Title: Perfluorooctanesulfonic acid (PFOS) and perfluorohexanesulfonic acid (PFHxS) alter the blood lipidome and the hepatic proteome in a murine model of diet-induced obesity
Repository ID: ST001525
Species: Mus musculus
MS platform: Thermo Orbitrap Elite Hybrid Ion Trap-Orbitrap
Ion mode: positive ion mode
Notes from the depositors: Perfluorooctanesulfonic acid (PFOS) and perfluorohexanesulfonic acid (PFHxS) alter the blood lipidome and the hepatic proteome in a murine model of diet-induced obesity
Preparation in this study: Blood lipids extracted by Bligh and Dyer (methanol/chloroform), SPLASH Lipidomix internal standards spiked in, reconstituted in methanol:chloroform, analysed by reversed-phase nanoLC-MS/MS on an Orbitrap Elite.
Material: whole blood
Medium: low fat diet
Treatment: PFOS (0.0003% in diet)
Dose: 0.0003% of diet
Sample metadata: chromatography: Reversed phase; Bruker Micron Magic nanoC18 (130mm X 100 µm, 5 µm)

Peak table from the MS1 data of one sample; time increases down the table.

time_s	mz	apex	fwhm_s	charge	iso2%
3131	707.540	8.2e2	28	-	-
3134	427.390	1.1e3	32	-	-
3134	391.091	1.1e3	21	-	-
3134	747.608	8.8e2	92	-	-
3137	372.166	1.3e3	39	-	-
3137	682.535	9.2e2	51	-	-
3137	752.605	8.6e2	44	-	-
3137	595.135	8.1e2	32	-	-
3142	700.545	2.3e3	83	-	-
3142	439.341	1.5e3	97	-	-
3142	361.032	1.2e3	21	-	-
3142	815.689	7.5e2	43	-	-
3146	361.273	3.6e3	66	1	-
3146	465.250	2.3e3	49	-	-
3146	608.355	1.3e3	85	-	-
3150	471.130	1.5e4	20	1	-
3150	449.149	1.0e4	20	1	-
3150	911.143	3.2e3	79	-	-
3150	601.087	2.3e3	16	-	-
3150	493.112	1.8e3	19	-	-
3150	481.263	1.3e3	47	-	-
3150	575.095	1.2e3	66	-	-
3150	443.928	1.1e3	27	-	-
3150	371.263	1.1e3	34	-	-
3150	457.232	8.4e2	37	-	-
3154	370.355	1.3e4	108	-	-
3154	377.091	6.8e3	68	-	-
3154	399.080	6.2e3	47	2	-
3154	504.345	3.8e3	63	1	-
3154	399.096	2.9e3	26	-	-
3154	432.884	2.6e3	28	-	-
3154	365.146	1.8e3	34	-	-
3154	913.142	1.6e3	79	-	-
3154	369.140	1.4e3	66	-	-
3154	410.762	1.3e3	39	-	-
3154	419.038	9.2e2	22	-	-
3154	522.118	8.6e2	47	-	-
3154	623.410	8.2e2	41	-	-
3158	433.153	1.9e4	41	1	-
3158	418.880	7.1e3	46	-	-
